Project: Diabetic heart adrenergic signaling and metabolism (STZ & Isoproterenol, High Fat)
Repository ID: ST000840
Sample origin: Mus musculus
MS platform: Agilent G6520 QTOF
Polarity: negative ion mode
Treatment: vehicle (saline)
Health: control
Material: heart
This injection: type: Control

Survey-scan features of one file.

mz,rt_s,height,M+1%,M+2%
285.083,1798,9.5e2,-,-
805.451,1802,9.0e2,-,-
120.030,1802,7.9e2,-,-
116.954,1806,1.2e3,-,-
833.547,1806,7.8e2,-,-
766.499,1808,1.7e3,-,-
805.454,1808,8.2e2,-,-
208.056,1809,9.0e2,-,-
232.910,1810,1.1e3,-,-
265.131,1810,8.0e2,-,-
289.041,1813,1.1e3,-,-
733.509,1815,8.6e2,-,-
406.139,1817,1.9e3,-,-
804.444,1817,1.4e3,-,-
247.031,1819,9.0e2,-,-
716.485,1819,8.5e2,-,-
600.209,1821,1.1e3,-,-
805.446,1822,8.7e2,-,-
331.250,1824,1.5e3,-,-
728.495,1824,1.0e3,-,-
715.481,1826,3.0e3,-,-
733.509,1826,8.7e2,-,-
769.499,1827,1.5e3,-,-
830.460,1827,1.3e3,55,-
995.973,1827,1.3e3,-,-
848.536,1827,9.2e2,-,-
770.496,1829,1.2e3,-,-
792.540,1831,3.0e3,-,-
742.495,1831,9.2e2,-,-
768.499,1832,2.6e3,-,-
741.496,1834,2.9e3,-,-
519.089,1834,9.7e2,-,-
819.558,1835,2.8e3,-,-
211.067,1837,1.6e3,-,-
732.493,1839,1.5e3,-,-
742.501,1840,1.1e3,-,-
825.561,1840,8.6e2,-,-
793.543,1841,1.7e3,-,-
227.188,1841,1.0e3,-,-
771.497,1842,8.2e2,-,-
289.042,1843,8.6e2,-,-
673.453,1845,2.7e3,51,-
779.487,1845,8.3e2,-,-
247.035,1845,7.9e2,-,-
699.469,1846,3.7e3,-,-
770.505,1846,1.2e3,-,-
259.907,1847,9.0e2,-,-
744.521,1849,1.0e3,-,-
830.463,1849,8.6e2,-,-
257.908,1850,1.1e3,-,-
407.136,1850,1.0e3,-,-
285.084,1850,9.2e2,-,-
519.083,1850,8.6e2,42,-
758.537,1851,2.3e3,-,-
280.221,1851,8.3e2,-,-
866.541,1853,1.2e3,44,-
796.520,1854,3.1e3,43,-
832.477,1854,8.8e2,-,-
120.029,1854,8.0e2,-,-
701.472,1854,7.8e2,68,-
695.436,1856,8.8e2,-,-
759.537,1857,1.2e3,-,-
728.501,1858,9.7e2,-,-
391.269,1860,8.3e2,-,-
838.519,1861,1.3e3,-,-
825.569,1862,1.1e3,-,-
327.215,1862,8.1e2,-,-
802.507,1863,9.8e2,-,-
938.964,1863,8.1e2,-,-
700.474,1864,2.0e3,-,-
247.032,1864,1.2e3,-,-
289.044,1864,1.1e3,-,-
325.015,1865,1.0e3,-,-
430.956,1866,8.0e2,-,-
762.484,1866,7.9e2,-,-
808.548,1867,2.8e3,-,-
770.518,1867,9.4e2,-,-
1121.979,1867,8.7e2,-,-
755.462,1871,1.3e3,-,-
465.111,1871,1.2e3,-,-
841.543,1871,1.1e3,-,-
770.520,1875,1.1e3,-,-
257.912,1876,9.8e2,-,-
283.251,1878,2.5e3,-,-
840.540,1878,2.1e3,-,-
745.460,1878,1.6e3,-,-
233.033,1878,8.8e2,-,-
754.506,1879,7.9e2,-,-
809.550,1880,1.7e3,-,-
655.535,1882,9.6e2,-,-
869.570,1883,4.3e3,-,-
812.499,1884,1.0e3,-,-
849.539,1885,1.2e3,59,-
991.915,1885,9.0e2,-,-
896.569,1886,4.2e3,-,-
892.564,1887,1.0e3,-,-
886.521,1887,8.1e2,-,-
751.502,1888,1.6e3,-,-
232.988,1888,9.0e2,-,-
778.516,1889,1.5e3,-,-
